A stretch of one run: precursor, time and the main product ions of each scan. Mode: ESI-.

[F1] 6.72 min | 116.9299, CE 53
peak_list = [(116.9300, 764), (105.0013, 107), (99.9268, 1000), (73.0297, 218), (52.0652, 105)]

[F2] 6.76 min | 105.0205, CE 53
peak_list = [(105.0206, 1000), (75.0089, 281), (72.9933, 380), (59.0137, 189), (50.9043, 21)]

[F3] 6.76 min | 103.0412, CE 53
peak_list = [(103.0414, 718), (73.0299, 333), (70.0760, 221), (59.0137, 1000), (57.0344, 507)]

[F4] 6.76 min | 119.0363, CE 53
peak_list = [(119.0363, 1000), (98.5210, 165), (75.0087, 213), (72.9932, 413), (61.2946, 187)]

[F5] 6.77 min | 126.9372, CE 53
peak_list = [(82.9467, 1000), (79.8670, 636), (71.7985, 639), (62.0685, 659), (54.4824, 728)]

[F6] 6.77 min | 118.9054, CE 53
peak_list = [(115.1336, 531), (98.1105, 352), (75.0091, 906), (72.9933, 1000)]

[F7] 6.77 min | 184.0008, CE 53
peak_list = [(97.9896, 717), (91.9767, 1000), (91.9716, 690), (82.0965, 536)]

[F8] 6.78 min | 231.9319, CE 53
peak_list = [(125.9092, 1000), (86.6528, 805), (73.8061, 828), (58.3406, 705), (55.1811, 821), (54.9844, 657)]

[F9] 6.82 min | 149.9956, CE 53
peak_list = [(149.9958, 1000), (106.0060, 707), (91.9727, 606), (50.0441, 495)]

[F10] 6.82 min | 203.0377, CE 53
peak_list = [(203.0379, 586), (178.6389, 162), (162.4021, 151), (115.0221, 1000), (114.5272, 176), (90.3260, 146), (88.2142, 147), (73.7459, 153), (57.4338, 140), (53.2997, 181), (51.0014, 171)]

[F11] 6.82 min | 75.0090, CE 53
peak_list = [(75.0089, 1000), (67.5350, 188), (65.4084, 182), (64.9561, 181), (56.4294, 224), (53.0799, 190)]

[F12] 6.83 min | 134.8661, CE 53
peak_list = [(134.8667, 1000), (127.4111, 233), (91.9738, 240), (69.8120, 193), (68.5492, 186), (51.2113, 160), (50.7682, 177)]

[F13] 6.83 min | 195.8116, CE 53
peak_list = [(160.8431, 1000), (130.9884, 353), (91.0213, 448), (88.6775, 380), (66.6170, 305), (53.3109, 403)]

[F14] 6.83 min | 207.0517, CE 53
peak_list = [(184.0321, 1000), (137.0067, 879), (103.0026, 788), (101.0034, 703), (87.0094, 870)]

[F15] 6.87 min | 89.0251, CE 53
peak_list = [(89.0251, 1000), (87.0093, 18), (71.0139, 27)]

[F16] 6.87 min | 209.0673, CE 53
peak_list = [(189.1232, 236), (143.9725, 237), (129.0674, 239), (91.9751, 1000), (76.8844, 200), (53.0080, 173), (52.0227, 180)]

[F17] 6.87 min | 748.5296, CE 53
peak_list = [(748.5327, 658), (269.7855, 63), (255.3044, 63), (122.9576, 60), (91.9779, 91), (91.9719, 142), (78.9595, 1000), (62.9641, 55), (59.9830, 49), (59.0138, 55)]

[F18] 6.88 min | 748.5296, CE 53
peak_list = [(636.4584, 79), (263.9923, 65), (243.2265, 63), (189.1070, 59), (91.9752, 124), (78.9594, 1000)]

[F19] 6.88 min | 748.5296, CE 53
peak_list = [(269.3394, 122), (91.9729, 350), (78.9594, 1000), (67.9724, 102)]

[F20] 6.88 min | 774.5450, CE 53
peak_list = [(774.5466, 1000), (700.6920, 155), (640.5108, 174), (216.0376, 157), (183.0921, 176), (91.9733, 527), (78.9595, 943), (55.0127, 117)]

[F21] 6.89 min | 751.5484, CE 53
peak_list = [(751.5513, 763), (109.0379, 117), (99.0191, 127), (91.9763, 400), (78.9595, 1000)]

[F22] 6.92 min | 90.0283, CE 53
peak_list = [(90.0284, 1000), (72.0174, 58), (64.7961, 33), (52.8339, 35)]

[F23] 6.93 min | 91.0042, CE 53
peak_list = [(88.6900, 1000), (53.6697, 891)]

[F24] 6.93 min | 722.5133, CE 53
peak_list = [(722.5152, 1000), (720.7222, 92), (336.7694, 82), (184.0131, 91), (150.1673, 76), (134.1659, 89), (78.9592, 949)]

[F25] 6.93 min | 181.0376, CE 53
peak_list = [(181.0376, 1000), (152.0777, 183), (138.0327, 607), (137.8559, 194), (137.0300, 225), (91.9728, 384), (85.1023, 182), (72.1010, 177), (69.0094, 264)]

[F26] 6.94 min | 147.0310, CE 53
peak_list = [(124.1923, 781), (91.9765, 1000), (83.8309, 698), (82.9663, 708), (80.8349, 973), (60.4321, 735), (55.0574, 695)]

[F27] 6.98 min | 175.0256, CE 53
peak_list = [(87.0094, 1000), (82.1818, 454), (75.8689, 406), (72.2859, 437), (66.3141, 441), (64.3150, 406)]

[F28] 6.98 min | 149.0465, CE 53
peak_list = [(149.0470, 415), (144.6223, 262), (140.6081, 324), (138.3483, 247), (91.9765, 1000), (91.5275, 249), (84.4654, 293), (78.1861, 241), (64.1816, 221), (59.0134, 256)]

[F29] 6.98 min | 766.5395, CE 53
peak_list = [(766.5420, 796), (484.6880, 106), (480.3985, 115), (283.2634, 325), (178.9105, 90), (91.9752, 480), (84.0825, 80), (78.9594, 1000), (58.0393, 81)]

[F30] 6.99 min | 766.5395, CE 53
peak_list = [(747.0520, 277), (669.5356, 255), (379.0911, 241), (343.3089, 265), (283.2646, 264), (221.1412, 221), (192.8768, 225), (91.9774, 489), (91.9712, 503), (78.9596, 1000), (73.9651, 171)]

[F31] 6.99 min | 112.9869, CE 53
peak_list = [(91.9756, 1000), (79.1040, 212), (68.9957, 511), (50.0230, 176)]

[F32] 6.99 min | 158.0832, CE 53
peak_list = [(138.6588, 870), (119.6665, 1000), (112.8075, 841), (84.9343, 729), (68.0682, 751), (59.7581, 769)]

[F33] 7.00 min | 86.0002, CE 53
peak_list = [(86.0001, 1000), (63.9705, 339), (63.3912, 334), (63.3464, 457), (62.8074, 339), (55.6104, 383)]

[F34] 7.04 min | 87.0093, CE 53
peak_list = [(87.0091, 1000), (84.1661, 206), (72.3469, 182), (58.5747, 185)]

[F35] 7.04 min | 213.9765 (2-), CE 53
peak_list = [(268.0377, 317), (267.0302, 65), (266.1092, 60), (239.0349, 63), (211.0405, 161), (195.0463, 59), (173.9983, 258), (167.0513, 47), (132.0229, 76), (106.0830, 44), (91.9728, 58), (90.5569, 41), (89.7191, 44), (87.3137, 50), (79.9578, 1000), (67.2265, 40), (57.0343, 39), (56.7550, 39), (53.7748, 43), (53.3439, 39), (50.2014, 38)]

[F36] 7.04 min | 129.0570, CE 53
peak_list = [(70.8523, 995), (55.7796, 914), (54.6803, 988), (51.0842, 1000)]

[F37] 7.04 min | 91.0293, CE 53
peak_list = [(91.0293, 1000), (69.5053, 165), (63.0342, 175), (59.2957, 162), (57.6337, 158), (55.6749, 160)]

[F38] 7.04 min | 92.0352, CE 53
peak_list = [(92.0352, 1000), (54.0058, 224)]

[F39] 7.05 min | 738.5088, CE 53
peak_list = [(738.5093, 1000), (673.4641, 260), (425.8452, 245), (339.7801, 279), (208.0145, 266), (186.8489, 285), (182.8235, 274), (78.9594, 426), (75.9250, 221), (59.0668, 240)]

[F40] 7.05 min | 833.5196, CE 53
peak_list = [(833.5197, 400), (585.0264, 59), (279.2312, 142), (255.2336, 104), (241.0124, 78), (194.7816, 50), (96.9707, 53), (91.9735, 240), (78.9594, 1000), (61.9500, 39)]

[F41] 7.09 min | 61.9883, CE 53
peak_list = [(61.9883, 1000)]

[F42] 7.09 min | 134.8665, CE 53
peak_list = [(134.8666, 1000), (108.4304, 167), (104.5389, 199), (91.9781, 367), (91.9720, 536), (74.5014, 151), (57.3274, 138), (50.6460, 151)]

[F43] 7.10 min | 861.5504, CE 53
peak_list = [(861.5510, 466), (798.7521, 32), (496.8306, 28), (436.7360, 30), (283.2632, 135), (279.2335, 97), (251.1675, 26), (241.0119, 64), (209.0681, 26), (152.9974, 56), (108.0060, 26), (96.9705, 84), (91.9775, 58), (91.9716, 58), (78.9594, 1000)]

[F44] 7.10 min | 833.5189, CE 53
peak_list = [(279.2328, 128), (255.2341, 131), (221.1441, 58), (184.9137, 59), (104.0882, 58), (96.9708, 60), (91.9724, 184), (78.9593, 1000), (59.0162, 51)]

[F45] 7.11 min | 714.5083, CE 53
peak_list = [(714.5101, 1000), (684.0452, 147), (582.4273, 128), (537.0350, 146), (279.2325, 382), (267.9498, 116), (256.9131, 145), (255.2328, 228), (144.9390, 122), (144.0517, 121), (101.9391, 107), (82.9224, 106), (78.9595, 697), (61.9685, 109)]

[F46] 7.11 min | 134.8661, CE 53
peak_list = [(134.8669, 1000), (89.0252, 195), (78.2014, 186), (72.7226, 158), (69.4696, 162), (66.5552, 146), (66.3194, 143), (51.0899, 157)]

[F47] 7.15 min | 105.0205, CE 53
peak_list = [(105.0206, 1000), (75.0091, 258), (72.9933, 400), (59.0137, 226)]

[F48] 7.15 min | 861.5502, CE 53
peak_list = [(284.2683, 92), (283.2647, 109), (280.2370, 44), (241.0124, 55), (152.9975, 57), (96.9706, 116), (91.9770, 114), (78.9593, 1000)]

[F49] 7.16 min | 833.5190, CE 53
peak_list = [(735.3501, 64), (317.8120, 64), (281.2472, 57), (255.2337, 130), (96.9706, 72), (78.9594, 1000)]

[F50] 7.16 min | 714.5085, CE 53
peak_list = [(638.3508, 641), (225.9104, 470), (149.9254, 532), (135.9156, 450), (91.9735, 616), (78.9594, 1000), (72.8761, 420)]

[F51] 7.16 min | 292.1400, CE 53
peak_list = [(264.6645, 574), (251.5636, 636), (154.3547, 627), (91.9754, 1000), (65.0993, 447), (59.4040, 465), (52.4939, 493)]

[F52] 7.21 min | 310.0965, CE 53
peak_list = [(138.8154, 610), (103.3195, 449), (91.9752, 1000), (82.5903, 503), (78.8165, 460), (73.6315, 600), (70.2916, 449), (52.1710, 486)]

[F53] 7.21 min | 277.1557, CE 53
peak_list = [(277.1559, 812), (251.9208, 253), (197.1844, 264), (143.1701, 250), (130.0880, 442), (91.9741, 1000)]

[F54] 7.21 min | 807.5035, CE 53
peak_list = [(807.5037, 207), (497.0536, 132), (255.2334, 221), (213.9985, 103), (201.9111, 112), (78.9594, 1000)]

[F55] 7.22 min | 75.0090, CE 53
peak_list = [(75.0090, 1000), (61.8343, 198), (58.4570, 169), (55.8983, 169)]

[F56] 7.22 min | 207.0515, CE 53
peak_list = [(191.8996, 490), (163.9045, 509), (141.8345, 504), (88.9202, 421), (87.0096, 1000)]

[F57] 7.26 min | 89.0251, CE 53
peak_list = [(89.0250, 1000), (87.0093, 19), (71.0139, 24)]

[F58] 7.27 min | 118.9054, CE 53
peak_list = [(75.0090, 751), (72.9932, 1000), (54.9814, 558)]

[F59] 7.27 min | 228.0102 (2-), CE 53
peak_list = [(337.7394, 235), (324.0418, 235), (248.5649, 233), (133.0446, 330), (91.9732, 1000), (82.2824, 219), (80.8454, 219), (79.9578, 972), (77.3638, 217), (60.6921, 202), (57.5028, 208), (56.9060, 237), (56.0099, 214), (55.1484, 186), (54.5450, 189)]

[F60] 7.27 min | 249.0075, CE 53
peak_list = [(249.0077, 425), (151.0414, 1000), (123.0466, 636), (122.0390, 458), (108.0231, 230), (100.8948, 180), (79.9578, 530)]

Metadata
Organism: Rattus norvegicus
MS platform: Thermo Q Exactive Orbitrap
Treatment: vehicle (saline)
Material: serum
Time: 3 weeks treatment
Health: control (group housed)
Run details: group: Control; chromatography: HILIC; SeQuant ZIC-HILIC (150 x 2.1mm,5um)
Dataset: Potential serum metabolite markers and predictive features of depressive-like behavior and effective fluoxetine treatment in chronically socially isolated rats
